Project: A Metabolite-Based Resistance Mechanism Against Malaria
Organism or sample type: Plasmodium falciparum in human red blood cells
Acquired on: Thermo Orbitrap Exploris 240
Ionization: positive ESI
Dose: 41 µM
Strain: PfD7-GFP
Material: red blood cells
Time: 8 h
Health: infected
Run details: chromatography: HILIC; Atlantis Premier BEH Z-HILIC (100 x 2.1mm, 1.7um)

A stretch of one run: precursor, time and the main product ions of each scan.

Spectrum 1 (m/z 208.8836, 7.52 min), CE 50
strong (>30%): 124.923 128.097 139.577 54.750 94.697 175.350

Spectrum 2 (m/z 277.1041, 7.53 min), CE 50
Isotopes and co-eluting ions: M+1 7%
strong (>30%): 277.106 121.698 70.718 194.274 63.483 215.166 149.847 110.750

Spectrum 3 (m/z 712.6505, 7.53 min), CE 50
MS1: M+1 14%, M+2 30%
strong (>30%): 122.924 206.887
medium (5-30%): 124.923 104.065

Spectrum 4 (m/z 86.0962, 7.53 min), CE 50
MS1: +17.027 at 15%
strong (>30%): 86.096 72.661

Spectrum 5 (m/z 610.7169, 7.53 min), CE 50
strong (>30%): 95.021 255.991 82.482 286.213 73.416 85.290

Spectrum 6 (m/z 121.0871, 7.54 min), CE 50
strong (>30%): 74.078
medium (5-30%): 121.087 108.521

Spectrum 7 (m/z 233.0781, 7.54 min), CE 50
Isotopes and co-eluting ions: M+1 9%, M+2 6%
strong (>30%): 50.124 79.917

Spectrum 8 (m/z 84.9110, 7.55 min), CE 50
strong (>30%): 84.911
weak (<5%): 64.987 40.973 42.094

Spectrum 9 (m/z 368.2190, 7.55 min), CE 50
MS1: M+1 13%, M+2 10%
strong (>30%): 360.924 67.340 231.842 67.379 61.626

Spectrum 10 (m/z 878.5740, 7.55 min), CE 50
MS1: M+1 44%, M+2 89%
strong (>30%): 122.925 206.887 290.848
medium (5-30%): 156.868 99.053 97.115

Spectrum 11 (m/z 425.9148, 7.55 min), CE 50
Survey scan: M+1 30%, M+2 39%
strong (>30%): 68.166 158.284 196.242 125.071 159.669 170.932

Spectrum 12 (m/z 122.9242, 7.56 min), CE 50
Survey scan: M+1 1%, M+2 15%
strong (>30%): 122.924 76.094
medium (5-30%): 80.049 95.049 72.883

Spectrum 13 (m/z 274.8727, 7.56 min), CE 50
strong (>30%): 122.925
medium (5-30%): 265.609 95.955 95.387

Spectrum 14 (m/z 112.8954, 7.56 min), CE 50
strong (>30%): 70.065 96.081 112.896
medium (5-30%): 65.960 60.006

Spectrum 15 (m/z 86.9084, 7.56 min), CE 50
strong (>30%): 86.909
medium (5-30%): 49.774 80.496 57.277 71.175 60.023 73.489 52.191

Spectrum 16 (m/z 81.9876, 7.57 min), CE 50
strong (>30%): 40.961
medium (5-30%): 55.813 75.218 74.640

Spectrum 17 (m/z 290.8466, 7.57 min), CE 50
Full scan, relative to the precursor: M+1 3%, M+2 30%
strong (>30%): 122.924

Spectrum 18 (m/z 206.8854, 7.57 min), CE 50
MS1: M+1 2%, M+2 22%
strong (>30%): 122.924

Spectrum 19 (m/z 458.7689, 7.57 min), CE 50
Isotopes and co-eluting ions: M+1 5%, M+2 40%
strong (>30%): 122.924
medium (5-30%): 206.886

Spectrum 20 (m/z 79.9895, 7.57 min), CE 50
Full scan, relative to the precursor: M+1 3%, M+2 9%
strong (>30%): 73.300 45.468 52.640 40.414 73.688

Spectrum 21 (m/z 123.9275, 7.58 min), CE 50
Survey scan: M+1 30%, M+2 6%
strong (>30%): 43.893 46.961 52.370

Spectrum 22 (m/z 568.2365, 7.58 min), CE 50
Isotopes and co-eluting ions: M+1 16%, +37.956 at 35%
strong (>30%): 568.239 267.336 80.060 81.026

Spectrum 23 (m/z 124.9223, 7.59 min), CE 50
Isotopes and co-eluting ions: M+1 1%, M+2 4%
strong (>30%): 40.961

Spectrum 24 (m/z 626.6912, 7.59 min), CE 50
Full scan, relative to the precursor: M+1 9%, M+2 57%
strong (>30%): 122.924 206.886
medium (5-30%): 290.849

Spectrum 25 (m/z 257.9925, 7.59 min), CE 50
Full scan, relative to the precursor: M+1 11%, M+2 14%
strong (>30%): 73.251 71.316 63.412 106.602 67.553 121.300 65.287 75.339 111.886 126.348

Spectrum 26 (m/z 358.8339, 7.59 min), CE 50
strong (>30%): 301.608 202.751 216.956 95.111 74.385 171.338 183.149

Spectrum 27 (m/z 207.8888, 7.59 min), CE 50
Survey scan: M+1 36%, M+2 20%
strong (>30%): 106.783 46.764 91.348 91.892 175.813 106.503 131.782 99.467

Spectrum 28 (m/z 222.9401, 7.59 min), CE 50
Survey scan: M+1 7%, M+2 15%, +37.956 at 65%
strong (>30%): 64.665 124.538 97.844 52.167 113.639 61.891

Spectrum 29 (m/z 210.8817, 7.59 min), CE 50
strong (>30%): 49.006 55.986 51.159 79.353 102.815

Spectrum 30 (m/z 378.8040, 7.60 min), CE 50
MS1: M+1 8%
strong (>30%): 109.346 324.544 57.290 224.402 74.978 256.627 142.557 50.247 177.750 63.943 209.509 68.197

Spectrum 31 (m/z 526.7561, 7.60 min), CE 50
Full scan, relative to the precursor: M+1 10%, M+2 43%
strong (>30%): 122.925 244.073 77.393 66.608 144.795 389.495

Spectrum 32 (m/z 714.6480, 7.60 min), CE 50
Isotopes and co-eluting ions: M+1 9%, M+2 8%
strong (>30%): 122.925 208.884 124.923 660.896 350.962 89.045 565.500

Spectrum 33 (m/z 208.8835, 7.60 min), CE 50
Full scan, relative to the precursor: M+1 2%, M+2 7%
strong (>30%): 124.922 122.924
medium (5-30%): 67.742 138.236 186.551 100.457

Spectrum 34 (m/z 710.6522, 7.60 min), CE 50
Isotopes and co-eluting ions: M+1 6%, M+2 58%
strong (>30%): 122.924 206.886
medium (5-30%): 290.848
weak (<5%): 208.820

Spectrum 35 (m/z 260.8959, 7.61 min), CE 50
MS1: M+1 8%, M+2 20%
strong (>30%): 128.689

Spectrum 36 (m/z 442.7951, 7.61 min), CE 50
strong (>30%): 122.925 311.296 111.907 350.032 112.145

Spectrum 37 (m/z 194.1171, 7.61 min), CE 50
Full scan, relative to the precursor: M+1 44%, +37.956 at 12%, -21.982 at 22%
strong (>30%): 135.044 194.117
medium (5-30%): 58.065 107.049 56.032

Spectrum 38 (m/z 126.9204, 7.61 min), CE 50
strong (>30%): 40.961
medium (5-30%): 41.274 46.479 41.258 50.574 54.519

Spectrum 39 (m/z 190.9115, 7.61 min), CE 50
strong (>30%): 46.851 97.844 152.455 187.291 83.090

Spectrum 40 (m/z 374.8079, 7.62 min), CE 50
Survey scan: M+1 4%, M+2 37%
strong (>30%): 122.924
medium (5-30%): 206.886 116.380
weak (<5%): 93.248 370.688

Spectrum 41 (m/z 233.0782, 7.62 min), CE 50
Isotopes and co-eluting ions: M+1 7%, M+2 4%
strong (>30%): 92.697 65.820

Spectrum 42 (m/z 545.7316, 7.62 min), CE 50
strong (>30%): 122.924 89.417 124.923 63.002 104.604 90.427

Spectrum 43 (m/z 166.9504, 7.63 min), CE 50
strong (>30%): 91.843 47.490 60.807

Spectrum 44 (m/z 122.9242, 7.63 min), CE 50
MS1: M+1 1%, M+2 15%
strong (>30%): 122.924 76.094
medium (5-30%): 77.056 78.108

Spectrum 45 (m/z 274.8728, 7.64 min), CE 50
strong (>30%): 122.925
medium (5-30%): 124.074 215.879 160.991

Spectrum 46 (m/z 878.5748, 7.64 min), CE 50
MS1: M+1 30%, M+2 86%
strong (>30%): 122.925 206.886 290.847
weak (<5%): 265.302 178.092 344.303 115.080 746.083

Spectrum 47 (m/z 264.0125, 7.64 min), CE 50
strong (>30%): 85.028 227.955 51.460 103.579 157.969 88.163 76.552 75.349 107.476 102.276

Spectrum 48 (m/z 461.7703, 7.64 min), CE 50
strong (>30%): 122.925 61.988

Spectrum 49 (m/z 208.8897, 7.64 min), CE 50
strong (>30%): 124.922 122.925
medium (5-30%): 85.448 141.213

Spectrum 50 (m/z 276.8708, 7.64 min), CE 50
strong (>30%): 168.056 66.394

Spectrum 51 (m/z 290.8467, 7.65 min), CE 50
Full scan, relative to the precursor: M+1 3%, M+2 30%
strong (>30%): 122.924

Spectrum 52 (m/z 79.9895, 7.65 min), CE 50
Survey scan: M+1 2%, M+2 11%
strong (>30%): 72.768 52.100

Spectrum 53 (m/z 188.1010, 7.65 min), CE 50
strong (>30%): 142.096 129.064 97.074 125.070

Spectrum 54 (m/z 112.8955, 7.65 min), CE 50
strong (>30%): 96.081 70.065 112.896
medium (5-30%): 87.086

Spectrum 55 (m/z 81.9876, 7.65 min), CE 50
strong (>30%): 40.961
medium (5-30%): 46.565 68.926 40.769 46.128 44.884 44.920

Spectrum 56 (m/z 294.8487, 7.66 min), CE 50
strong (>30%): 124.923
medium (5-30%): 122.925 126.920 127.944 228.291 50.958

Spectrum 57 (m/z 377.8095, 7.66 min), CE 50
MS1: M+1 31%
strong (>30%): 92.378 103.265 162.439 230.263 174.381 96.820 191.434 157.886

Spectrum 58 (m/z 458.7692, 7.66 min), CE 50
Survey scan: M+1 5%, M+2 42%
strong (>30%): 122.924
medium (5-30%): 206.886

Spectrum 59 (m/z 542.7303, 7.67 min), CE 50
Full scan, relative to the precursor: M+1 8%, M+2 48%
strong (>30%): 122.924 206.886

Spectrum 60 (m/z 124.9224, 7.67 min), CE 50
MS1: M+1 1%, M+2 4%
strong (>30%): 40.961

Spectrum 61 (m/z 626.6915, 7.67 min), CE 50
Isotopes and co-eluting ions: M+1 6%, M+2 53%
strong (>30%): 122.924 206.886
medium (5-30%): 290.847

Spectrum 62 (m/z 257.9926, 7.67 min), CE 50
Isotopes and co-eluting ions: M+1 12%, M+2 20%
strong (>30%): 96.791 123.745 66.888

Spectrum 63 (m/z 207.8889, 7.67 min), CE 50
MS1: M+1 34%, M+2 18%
strong (>30%): 86.891 51.596 54.298 70.426

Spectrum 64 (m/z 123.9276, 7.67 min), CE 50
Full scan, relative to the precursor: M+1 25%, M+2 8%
strong (>30%): 94.259 60.949

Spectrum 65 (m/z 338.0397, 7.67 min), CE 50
strong (>30%): 273.826 69.159 125.708

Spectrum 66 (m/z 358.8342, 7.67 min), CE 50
strong (>30%): 75.658 65.137 72.487 121.587 99.068 73.250

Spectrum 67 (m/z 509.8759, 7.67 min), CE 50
strong (>30%): 174.183 56.322 287.088

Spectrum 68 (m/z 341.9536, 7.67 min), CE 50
strong (>30%): 100.013 61.185 121.833 118.134

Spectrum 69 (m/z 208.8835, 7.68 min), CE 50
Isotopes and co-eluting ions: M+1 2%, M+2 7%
strong (>30%): 124.923 122.925
weak (<5%): 104.885 201.750 150.417 71.589

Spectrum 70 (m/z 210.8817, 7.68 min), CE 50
strong (>30%): 124.924 73.579 58.517 94.234 182.647 111.603 63.264 77.431

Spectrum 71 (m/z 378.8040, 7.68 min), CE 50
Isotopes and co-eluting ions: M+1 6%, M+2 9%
strong (>30%): 124.923 147.194 102.947 281.185

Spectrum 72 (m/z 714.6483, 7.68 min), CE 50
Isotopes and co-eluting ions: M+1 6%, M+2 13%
strong (>30%): 122.924 124.923 206.885 208.882
medium (5-30%): 393.731 164.021 90.075

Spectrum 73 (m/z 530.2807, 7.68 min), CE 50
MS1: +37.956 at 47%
strong (>30%): 493.119 371.368 217.041 110.072

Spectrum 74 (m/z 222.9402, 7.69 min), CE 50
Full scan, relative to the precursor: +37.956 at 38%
strong (>30%): 85.008 176.941

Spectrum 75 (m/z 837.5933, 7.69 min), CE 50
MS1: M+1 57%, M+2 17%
strong (>30%): 122.924 290.850

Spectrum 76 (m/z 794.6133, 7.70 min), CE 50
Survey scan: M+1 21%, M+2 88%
strong (>30%): 122.924 206.885
medium (5-30%): 290.847

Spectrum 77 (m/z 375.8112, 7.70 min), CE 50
strong (>30%): 122.924 275.471 87.204 221.861 62.481 253.482 94.950

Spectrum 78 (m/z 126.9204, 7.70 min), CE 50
strong (>30%): 40.961
medium (5-30%): 121.046 42.701 60.736 53.163

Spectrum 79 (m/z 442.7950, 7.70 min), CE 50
strong (>30%): 122.924 228.416 94.470 94.845 101.979 208.144

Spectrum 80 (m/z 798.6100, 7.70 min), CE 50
strong (>30%): 122.924 206.887 124.923 208.885
medium (5-30%): 292.844 290.851 519.545 650.285 94.902

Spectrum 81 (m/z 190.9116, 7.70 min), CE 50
strong (>30%): 162.179

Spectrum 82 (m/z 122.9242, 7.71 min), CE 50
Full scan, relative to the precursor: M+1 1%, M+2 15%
strong (>30%): 122.924
medium (5-30%): 76.094 63.939

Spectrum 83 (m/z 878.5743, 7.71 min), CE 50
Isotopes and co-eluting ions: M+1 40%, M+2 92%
strong (>30%): 122.924 206.886 290.847

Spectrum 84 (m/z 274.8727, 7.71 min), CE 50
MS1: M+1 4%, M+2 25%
strong (>30%): 122.925
medium (5-30%): 195.396 118.166 210.540 225.624 115.127 68.201

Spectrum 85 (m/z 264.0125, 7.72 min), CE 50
strong (>30%): 54.997 224.151 80.154 50.298 78.783 96.531

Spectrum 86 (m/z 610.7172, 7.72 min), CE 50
strong (>30%): 122.925 313.396 227.214

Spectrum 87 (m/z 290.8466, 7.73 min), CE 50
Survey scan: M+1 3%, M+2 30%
strong (>30%): 122.924

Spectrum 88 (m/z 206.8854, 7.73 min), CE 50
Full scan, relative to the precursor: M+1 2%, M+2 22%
strong (>30%): 122.924

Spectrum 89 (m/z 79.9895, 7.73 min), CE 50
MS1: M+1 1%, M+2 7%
strong (>30%): 40.622 46.407 43.762 50.331

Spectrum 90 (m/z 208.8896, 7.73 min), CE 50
strong (>30%): 124.923 122.924
medium (5-30%): 115.549 58.438
weak (<5%): 61.986

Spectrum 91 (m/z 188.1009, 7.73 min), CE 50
strong (>30%): 131.616 62.008 51.721 53.501
